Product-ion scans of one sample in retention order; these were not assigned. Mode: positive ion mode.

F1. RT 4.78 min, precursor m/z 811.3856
809.361:74 808.874:100 808.366:96 649.247:58 423.672:48 414.167:62 147.065:91 129.055:80 85.028:51

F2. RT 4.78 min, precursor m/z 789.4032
466.280:3 465.286:6 447.274:3 429.261:2 385.240:3 325.113:2 319.225:6 310.121:6 309.118:33 274.100:2 273.097:17 255.086:12 237.076:2 225.078:2 165.074:3 163.059:9 148.069:7 147.065:100 145.050:8 130.057:5 129.054:49 127.038:6 111.043:3 85.028:21 71.049:5

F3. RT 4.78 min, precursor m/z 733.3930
715.368:4 608.296:5 592.292:5 591.290:29 590.287:73 467.219:3 466.207:20 465.201:50 454.207:2 453.201:6 444.224:5 443.220:18 425.202:4 343.164:3 320.151:2 319.136:8 318.134:69 302.139:5 301.127:20 300.123:100

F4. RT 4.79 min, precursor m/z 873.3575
846.344:3 845.352:4 833.352:4 830.342:2 829.342:15 828.339:41 827.862:2 827.337:100 813.381:3 812.375:5 811.373:11 701.330:2 699.291:2 684.302:3 683.305:5 682.294:8 681.280:29

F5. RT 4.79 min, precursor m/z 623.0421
559.008:5 558.014:26 541.008:8 540.004:100 477.990:32 475.993:16 457.982:6 455.986:12 415.975:12 413.975:12 393.969:15 353.953:5 351.959:5 331.954:12

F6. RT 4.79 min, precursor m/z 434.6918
425.173:4 424.178:12 423.679:40 423.176:100 415.168:8 414.674:36 414.170:76 399.079:13 383.091:4 381.071:6 350.651:9 350.147:20 341.143:14 321.049:13 301.215:8 279.040:8 273.028:18 261.029:12 255.209:13 249.029:7 243.017:6 231.018:11 219.016:5 213.006:15 200.045:14 191.038:5 159.114:4 158.996:7 147.116:9 135.118:6 133.099:10 121.099:6 119.085:6 109.102:5 95.085:5 85.028:4

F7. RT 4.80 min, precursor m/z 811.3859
808.377:100 147.064:75 85.028:69

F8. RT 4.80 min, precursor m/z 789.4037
465.279:5 385.241:3 325.114:7 319.226:10 311.115:2 310.120:4 309.117:44 273.096:15 255.086:16 243.084:2 237.074:4 163.060:6 148.069:7 147.065:100 146.054:3 145.048:11 130.059:8 129.054:66 127.041:5 111.041:4 85.028:27 83.049:2 75.046:3 71.049:7

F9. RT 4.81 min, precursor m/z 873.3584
833.352:6 831.313:6 830.350:8 829.344:7 828.341:42 827.338:100 813.377:4 812.376:7 811.366:14 795.132:4 683.306:5 682.281:6 681.286:36 583.219:4 191.106:4

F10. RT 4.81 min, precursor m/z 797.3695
622.029:100 505.849:94 449.173:92 85.027:92

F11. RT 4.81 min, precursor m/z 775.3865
772.993:4 760.329:4 759.340:8 754.320:7 644.014:5 631.467:5 629.247:4 584.675:4 565.791:5 487.187:7 481.162:8 463.151:6 326.114:8 325.112:34 320.230:20 319.226:62 300.124:6 295.100:46 277.094:5 261.089:6 259.081:32 241.069:7 223.065:4 166.085:6 163.060:100 145.049:86 134.055:6 133.100:4 133.049:39 129.055:5 128.043:5 127.041:10 115.039:16 109.029:5 97.029:8 85.030:21

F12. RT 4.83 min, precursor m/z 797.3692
797.358:100 739.343:3 622.049:4 147.068:4

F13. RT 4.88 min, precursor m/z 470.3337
463.235:8 451.240:3 449.276:3 448.273:8 447.272:26 445.224:7 443.213:4 435.227:3 431.264:3 430.264:27 429.261:100 427.213:5 417.211:3 416.239:2 371.262:6 354.245:3 353.246:3 336.242:3 335.235:6 253.190:2 236.161:6 235.160:14 228.143:2 225.163:2 211.146:3 208.129:3 196.132:4 186.136:2 182.115:2 171.115:2 170.111:3 161.135:2 159.118:3 145.100:3 139.064:2 119.084:5

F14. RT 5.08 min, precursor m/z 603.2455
481.169:8 480.164:34 479.158:100 478.152:12 462.156:4 460.944:4 453.163:6 407.128:5 406.130:11 331.100:5 330.094:22 329.090:52 328.083:41 316.090:3 177.053:16 131.000:7

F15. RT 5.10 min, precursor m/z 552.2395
531.225:6 530.216:17 529.217:30 513.215:9 512.207:28 511.202:100 495.204:10 494.197:29 493.194:98 449.252:7 432.249:13 431.247:47 431.117:3 417.123:4 414.240:27 413.236:80 403.112:3 397.229:4 396.230:19 395.225:69 349.058:5 347.046:4 335.045:3 272.994:5 245.084:6 236.974:4 215.178:7 201.163:6 175.141:4 163.148:6 161.132:4 154.932:4 147.116:5 135.117:5 121.101:4 95.084:4

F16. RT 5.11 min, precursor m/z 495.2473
471.136:7 447.233:5 419.248:6 413.236:14 399.282:7 398.275:21 397.271:100 395.224:6 379.259:9 331.982:6

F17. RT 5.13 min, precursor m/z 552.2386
533.268:4 530.217:11 529.213:13 514.208:5 513.205:11 512.207:22 511.202:85 497.187:5 495.203:8 494.194:26 493.193:89 449.262:11 435.246:4 434.724:4 432.252:15 431.247:48 417.228:4 415.249:6 414.240:34 413.236:100 401.095:4 397.211:4 396.232:17 395.228:79 367.099:5 313.146:4 269.101:5 201.164:7 189.164:4 175.147:8 163.143:4 136.921:9 121.100:7 112.075:6 109.103:5 107.086:5

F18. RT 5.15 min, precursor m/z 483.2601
463.238:6 445.229:10 436.669:4 424.183:13 364.945:3 341.158:4 340.154:5 322.149:3 281.138:4 276.144:3 193.120:3 171.031:3 163.114:7 162.112:100 136.920:5 102.091:3

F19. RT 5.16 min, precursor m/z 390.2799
373.264:6 372.260:26 371.257:100 355.262:8 354.250:19 353.250:61 336.239:8 335.236:15 317.225:7 311.196:4 277.197:4 261.177:5 260.178:4 259.172:13 255.176:4 253.194:6 246.155:5 245.154:11 243.135:6 237.162:5 231.175:4 230.160:4 229.156:8 225.164:7 215.144:5 185.132:4 175.109:6 163.110:8 157.102:5 147.116:6 146.104:5 145.100:9 143.084:5 121.102:4 107.083:4 93.069:5

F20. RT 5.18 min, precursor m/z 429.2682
426.366:79 372.258:100 172.131:76

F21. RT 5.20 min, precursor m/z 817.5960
391.285:4 375.280:4 374.276:28 373.274:99 371.261:3 357.268:3 356.267:22 355.263:100 337.251:4

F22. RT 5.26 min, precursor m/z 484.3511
466.262:29 465.249:37 447.245:100 440.349:22 438.343:40 400.219:24 355.260:25 320.951:24 278.216:24 250.178:38 249.166:32 241.113:31 235.167:23 196.130:24 162.113:24 135.117:26 107.085:29

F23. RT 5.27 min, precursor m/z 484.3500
484.344:100 465.246:5 447.251:6 438.326:4 425.976:4 235.169:12 197.130:4 189.165:4 131.089:4 107.086:5

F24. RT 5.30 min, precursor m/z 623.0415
558.016:29 541.005:12 540.006:100 477.989:33 475.996:20 457.983:6 455.988:17 415.969:9 413.976:10 395.970:5 393.969:16 331.958:5

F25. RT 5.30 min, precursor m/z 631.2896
629.266:9 589.298:6 525.205:10 510.211:6 509.985:7 509.215:15 508.210:42 507.201:11 506.196:33 479.202:8 453.187:13 452.186:8 400.137:8 399.130:6 399.089:7 377.135:12 366.137:17 365.139:100 360.131:6 359.125:17 349.128:7 348.131:22 347.129:73 345.108:6 341.114:14 330.122:14 329.117:61 224.065:6 180.101:9 177.004:7 90.977:7

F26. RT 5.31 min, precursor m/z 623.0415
559.020:6 558.016:32 541.009:12 540.006:100 478.986:4 477.988:35 475.995:19 455.986:15 415.972:11 413.976:11 395.965:5 393.972:20 353.951:4 351.961:5 331.955:9

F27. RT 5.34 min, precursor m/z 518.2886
485.275:7 478.259:4 471.272:4 469.269:4 468.273:25 467.268:98 451.260:3 450.263:27 449.363:2 449.257:90 435.247:4 434.250:2 433.249:7 432.250:34 431.247:100 415.236:2 414.239:18 413.234:59 410.317:2 400.234:2 396.228:9 395.226:27 357.279:3 261.107:2 246.051:2 244.140:2 165.092:3 135.005:2

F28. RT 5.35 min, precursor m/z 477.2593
475.338:4 468.269:12 467.269:23 451.262:7 450.262:16 449.256:41 433.256:7 432.254:32 431.248:100 415.227:4 414.238:21 413.239:76 396.230:15 395.228:35 283.078:4 82.944:4

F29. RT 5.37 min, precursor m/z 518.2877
486.271:4 470.282:3 469.264:5 468.271:23 467.268:100 463.235:3 453.243:2 451.264:6 450.260:20 449.258:70 433.254:4 433.220:3 432.249:21 431.249:83 414.238:8 413.237:58 396.226:6 395.225:25 335.133:3 180.101:3 135.119:3

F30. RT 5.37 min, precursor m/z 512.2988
510.347:6 509.263:10 474.281:5 468.270:14 467.268:58 464.244:5 463.237:59 452.205:5 450.265:8 449.255:12 445.227:27 432.255:5 431.244:19 427.213:7 415.275:7 395.208:5 389.267:9 366.139:15 365.138:61 357.281:6 351.120:6 348.129:14 347.127:51 330.122:8 329.119:41 317.153:19 316.143:55 304.176:5 303.171:100 259.183:6 224.097:5 215.182:6 181.103:8 180.101:78 165.088:9 109.065:5

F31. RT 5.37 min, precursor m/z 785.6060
783.310:3 390.274:9 389.269:46 375.278:4 358.282:38 357.279:100 353.251:4 336.119:5 335.240:3 321.256:4 243.217:6 229.196:4 195.139:7 175.150:6 149.132:5 147.117:6 141.055:5

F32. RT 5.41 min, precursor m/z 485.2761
427.193:2 426.191:13 324.158:4 172.005:2 163.114:13 162.112:100 103.039:8 85.030:2

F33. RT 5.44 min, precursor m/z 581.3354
581.330:100 579.315:5 563.314:15 502.360:8 501.366:4 483.344:7 458.476:4 228.966:6 144.938:5 142.938:19

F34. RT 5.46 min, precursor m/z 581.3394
564.329:28 563.326:100 500.212:17 483.341:37 463.359:16 421.228:21 284.132:32 236.922:21 229.068:22 214.086:17 213.968:18 162.112:19 142.940:53 136.921:16

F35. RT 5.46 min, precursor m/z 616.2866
602.022:14 558.026:12 540.011:29 529.217:20 512.204:17 511.201:61 494.200:17 493.196:49 477.987:30 476.004:19 431.248:18 414.240:12 413.237:100 396.229:15 395.226:46 350.065:12 314.158:15 313.159:15 213.971:19 201.163:13 195.958:18 177.945:19 172.944:24 147.109:15 136.921:28

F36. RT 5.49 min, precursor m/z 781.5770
653.187:5 628.278:6 602.166:6 453.326:6 392.328:6 392.287:22 391.284:100 389.273:17 373.271:9 356.267:16 355.260:35 337.258:8 319.240:7 303.172:7 149.130:6 124.078:5

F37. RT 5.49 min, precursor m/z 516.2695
467.243:3 466.262:18 466.209:3 465.253:100 448.240:10 447.244:61 431.232:4 430.236:9 429.229:36 165.090:4

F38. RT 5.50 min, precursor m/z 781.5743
409.292:2 393.290:3 392.287:20 391.284:62 389.270:3 374.274:20 373.274:59 371.256:2 357.270:6 356.268:26 355.262:100 339.253:2 338.257:4 337.253:28 248.173:2 247.166:3 233.155:2 227.178:2 219.171:3 151.112:8 145.107:2

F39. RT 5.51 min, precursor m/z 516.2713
514.350:3 513.342:3 467.254:4 466.257:26 465.253:100 449.252:3 448.245:7 447.242:35 430.234:9 429.231:32

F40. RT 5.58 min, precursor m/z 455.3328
455.327:100 448.249:5 447.244:12 433.236:5 429.234:8 413.264:11 411.219:5 385.072:5 340.070:4 339.318:4 181.043:5 159.119:7 131.085:7

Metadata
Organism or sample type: Homo sapiens
Acquired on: maXis
Preparation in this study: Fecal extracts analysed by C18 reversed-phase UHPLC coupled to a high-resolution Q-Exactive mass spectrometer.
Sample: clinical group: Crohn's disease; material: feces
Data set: IBD Severity Part 2 Human Samples
